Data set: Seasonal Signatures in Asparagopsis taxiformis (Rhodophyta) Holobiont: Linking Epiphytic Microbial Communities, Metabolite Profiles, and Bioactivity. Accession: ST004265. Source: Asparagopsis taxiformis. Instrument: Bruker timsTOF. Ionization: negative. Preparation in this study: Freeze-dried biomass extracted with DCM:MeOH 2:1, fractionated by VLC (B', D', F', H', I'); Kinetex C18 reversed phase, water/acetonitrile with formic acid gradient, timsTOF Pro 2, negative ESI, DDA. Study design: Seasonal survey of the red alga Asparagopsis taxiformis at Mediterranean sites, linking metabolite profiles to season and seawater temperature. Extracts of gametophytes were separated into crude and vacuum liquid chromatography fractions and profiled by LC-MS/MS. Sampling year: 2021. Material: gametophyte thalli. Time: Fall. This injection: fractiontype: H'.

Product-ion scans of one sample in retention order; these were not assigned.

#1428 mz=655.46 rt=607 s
126.91 ... 334 | 165.04 ... 325 | 253.22 ... 148 | 255.23 ... 236 | 281.25 ... 259 | 282.25 ... 186 | 282.28 ... 161 | 372.22 ... 151 | 374.24 ... 195 | 381.28 ... 142 | 411.28 ... 211 | 653.50 ... 217 | 653.52 ... 221 | 655.46 ... 999

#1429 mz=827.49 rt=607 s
235.08 ... 54 | 247.17 ... 611 | 248.17 ... 108 | 253.09 ... 125 | 301.22 ... 999 | 302.22 ... 204 | 483.26 ... 77 | 537.31 ... 80 | 827.39 ... 35

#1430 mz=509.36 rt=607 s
126.90 ... 999

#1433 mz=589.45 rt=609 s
112.99 ... 55 | 241.20 ... 25 | 241.22 ... 424 | 242.22 ... 58 | 255.23 ... 228 | 256.24 ... 41 | 269.25 ... 42 | 283.26 ... 24 | 319.20 ... 23 | 333.21 ... 42 | 347.23 ... 83 | 534.35 ... 36 | 589.45 ... 999

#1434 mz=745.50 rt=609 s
126.91 ... 238 | 253.22 ... 236 | 255.23 ... 55 | 269.25 ... 55 | 281.25 ... 168 | 707.45 ... 58 | 743.48 ... 55 | 745.50 ... 999

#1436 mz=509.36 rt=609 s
363.19 ... 577 | 433.26 ... 999

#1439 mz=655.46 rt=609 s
126.91 ... 567 | 165.04 ... 639 | 281.25 ... 733 | 411.29 ... 497 | 653.51 ... 284 | 655.46 ... 999

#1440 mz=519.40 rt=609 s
473.38 ... 999 | 474.26 ... 41 | 474.39 ... 362 | 475.39 ... 84

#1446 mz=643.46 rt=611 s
241.22 ... 166 | 253.22 ... 261 | 254.22 ... 94 | 255.23 ... 60 | 268.24 ... 57 | 269.25 ... 339 | 281.25 ... 250 | 312.30 ... 57 | 641.57 ... 203 | 643.46 ... 999 | 643.57 ... 121

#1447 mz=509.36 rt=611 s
363.19 ... 999 | 433.26 ... 597

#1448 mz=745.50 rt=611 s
126.90 ... 588 | 253.21 ... 82 | 253.22 ... 246 | 255.24 ... 75 | 281.25 ... 102 | 415.23 ... 85 | 460.43 ... 71 | 745.39 ... 66 | 745.50 ... 999

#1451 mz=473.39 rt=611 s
219.09 ... 145 | 387.27 ... 112 | 473.38 ... 999

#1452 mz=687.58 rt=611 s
126.90 ... 83 | 312.29 ... 45 | 641.57 ... 999 | 642.57 ... 574 | 643.58 ... 113 | 653.51 ... 54 | 687.50 ... 45

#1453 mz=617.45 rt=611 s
126.91 ... 201 | 241.22 ... 486 | 255.23 ... 567 | 256.24 ... 120 | 281.25 ... 249 | 283.26 ... 150 | 334.21 ... 81 | 363.19 ... 513 | 364.18 ... 107 | 364.19 ... 93 | 531.37 ... 411 | 531.42 ... 83 | 532.38 ... 369 | 533.37 ... 89 | 601.45 ... 600 | 602.45 ... 268 | 603.45 ... 113 | 615.47 ... 93 | 617.45 ... 999 | 617.48 ... 263

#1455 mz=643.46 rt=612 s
241.22 ... 130 | 253.22 ... 318 | 267.24 ... 118 | 269.25 ... 320 | 281.25 ... 215 | 641.58 ... 233 | 643.46 ... 999

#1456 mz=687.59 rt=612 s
255.23 ... 31 | 357.29 ... 32 | 641.57 ... 999 | 642.57 ... 415 | 643.56 ... 71 | 643.58 ... 142 | 653.50 ... 43 | 687.50 ... 39

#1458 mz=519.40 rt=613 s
473.38 ... 999 | 474.39 ... 408 | 475.39 ... 45

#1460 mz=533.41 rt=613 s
126.91 ... 60 | 473.38 ... 999 | 474.39 ... 397 | 475.38 ... 87 | 533.35 ... 44

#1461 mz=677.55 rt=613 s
126.90 ... 999 | 677.45 ... 183

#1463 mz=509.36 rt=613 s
363.18 ... 999 | 433.27 ... 819

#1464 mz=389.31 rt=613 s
329.29 ... 999 | 331.28 ... 294

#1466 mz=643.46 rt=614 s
241.22 ... 260 | 253.22 ... 174 | 254.22 ... 63 | 255.24 ... 79 | 256.23 ... 70 | 269.25 ... 108 | 281.25 ... 184 | 311.30 ... 143 | 312.30 ... 101 | 641.57 ... 308 | 643.46 ... 999 | 643.58 ... 101

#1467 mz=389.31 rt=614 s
329.29 ... 999 | 389.30 ... 302

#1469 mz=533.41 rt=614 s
126.90 ... 49 | 473.38 ... 999 | 474.39 ... 365 | 475.38 ... 65 | 533.35 ... 45

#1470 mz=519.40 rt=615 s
329.29 ... 53 | 473.39 ... 999 | 474.39 ... 410 | 475.39 ... 110

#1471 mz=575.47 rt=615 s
126.90 ... 105 | 227.20 ... 65 | 241.22 ... 999 | 242.22 ... 115 | 296.22 ... 98 | 296.23 ... 127 | 333.21 ... 190 | 536.30 ... 70 | 575.43 ... 526 | 575.47 ... 562

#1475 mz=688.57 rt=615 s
284.26 ... 42 | 312.29 ... 37 | 592.21 ... 36 | 641.57 ... 999 | 642.57 ... 453 | 643.57 ... 146 | 643.59 ... 149 | 644.58 ... 63 | 653.51 ... 43

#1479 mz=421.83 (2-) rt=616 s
289.45 ... 451 | 341.25 ... 901 | 342.29 ... 524 | 365.16 ... 475 | 389.29 ... 634 | 423.41 ... 451 | 423.42 ... 999 | 501.37 ... 792

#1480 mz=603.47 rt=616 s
100.04 ... 49 | 126.90 ... 999 | 241.22 ... 214 | 269.25 ... 578 | 333.21 ... 118 | 363.23 ... 68 | 603.47 ... 967

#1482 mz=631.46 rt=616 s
191.14 ... 97 | 241.22 ... 145 | 255.24 ... 332 | 256.23 ... 110 | 269.25 ... 321 | 269.25 ... 343 | 271.22 ... 88 | 631.46 ... 999

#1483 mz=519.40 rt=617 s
161.10 ... 36 | 189.06 ... 45 | 329.29 ... 48 | 473.39 ... 999 | 474.39 ... 178 | 475.39 ... 39

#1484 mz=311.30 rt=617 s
311.30 ... 999

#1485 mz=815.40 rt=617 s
126.91 ... 768 | 151.00 ... 218 | 247.17 ... 440 | 248.17 ... 179 | 255.23 ... 196 | 301.22 ... 290 | 311.26 ... 230 | 687.49 ... 999 | 688.49 ... 435 | 689.49 ... 201 | 815.40 ... 914

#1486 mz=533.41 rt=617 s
126.90 ... 60 | 473.38 ... 999 | 474.39 ... 389 | 475.39 ... 90 | 533.35 ... 47

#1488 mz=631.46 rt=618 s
132.90 ... 60 | 142.42 ... 60 | 241.22 ... 145 | 242.22 ... 110 | 255.23 ... 350 | 256.24 ... 77 | 269.25 ... 294 | 389.24 ... 70 | 631.46 ... 999

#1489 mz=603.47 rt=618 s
126.91 ... 999 | 241.22 ... 88 | 242.22 ... 46 | 255.23 ... 171 | 269.25 ... 349 | 270.25 ... 96 | 283.27 ... 52 | 333.21 ... 57 | 601.28 ... 43 | 603.42 ... 43 | 603.47 ... 812

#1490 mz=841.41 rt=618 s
126.91 ... 734 | 282.26 ... 165 | 311.27 ... 173 | 337.24 ... 245 | 353.23 ... 148 | 367.36 ... 189 | 713.50 ... 999 | 714.49 ... 341 | 714.51 ... 257 | 839.54 ... 173 | 841.42 ... 991 | 841.50 ... 160 | 841.52 ... 152

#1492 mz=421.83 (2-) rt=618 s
126.90 ... 999 | 253.23 ... 829 | 423.42 ... 905 | 501.37 ... 735 | 760.17 ... 923

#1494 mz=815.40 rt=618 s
126.91 ... 770 | 247.16 ... 278 | 247.17 ... 356 | 301.21 ... 356 | 301.22 ... 190 | 687.48 ... 629 | 688.49 ... 288 | 815.40 ... 999

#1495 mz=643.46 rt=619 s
241.22 ... 101 | 253.20 ... 60 | 253.22 ... 87 | 255.23 ... 136 | 269.25 ... 121 | 281.25 ... 119 | 311.29 ... 110 | 312.30 ... 145 | 322.23 ... 72 | 641.57 ... 392 | 643.46 ... 999 | 643.57 ... 229

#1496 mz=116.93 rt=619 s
100.92 ... 999 | 116.93 ... 701

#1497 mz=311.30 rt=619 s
311.18 ... 244 | 311.29 ... 999

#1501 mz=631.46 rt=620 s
126.90 ... 110 | 241.22 ... 200 | 242.22 ... 45 | 255.23 ... 263 | 269.25 ... 138 | 391.23 ... 53 | 487.27 ... 39 | 629.45 ... 70 | 631.46 ... 999

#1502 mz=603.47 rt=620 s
126.91 ... 999 | 167.04 ... 40 | 253.22 ... 41 | 255.23 ... 410 | 256.23 ... 74 | 269.25 ... 122 | 319.18 ... 55 | 347.22 ... 74 | 603.42 ... 61 | 603.46 ... 791

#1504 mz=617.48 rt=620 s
126.90 ... 120 | 241.22 ... 147 | 255.24 ... 120 | 283.27 ... 91 | 284.27 ... 142 | 347.23 ... 169 | 363.18 ... 999 | 364.19 ... 274 | 531.37 ... 672 | 532.38 ... 630 | 533.36 ... 91 | 600.79 ... 85 | 601.45 ... 774 | 602.45 ... 476 | 603.45 ... 140 | 617.45 ... 116 | 617.48 ... 580

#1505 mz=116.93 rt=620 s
116.93 ... 999

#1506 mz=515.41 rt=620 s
272.84 ... 210 | 365.16 ... 324 | 515.42 ... 999

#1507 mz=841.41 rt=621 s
126.90 ... 999 | 367.36 ... 247 | 713.49 ... 517 | 713.52 ... 331 | 714.50 ... 230 | 841.41 ... 713 | 841.45 ... 219

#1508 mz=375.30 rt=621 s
126.91 ... 999

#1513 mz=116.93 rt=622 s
100.93 ... 820 | 116.93 ... 999

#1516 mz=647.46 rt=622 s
255.23 ... 458 | 313.24 ... 176 | 647.45 ... 999
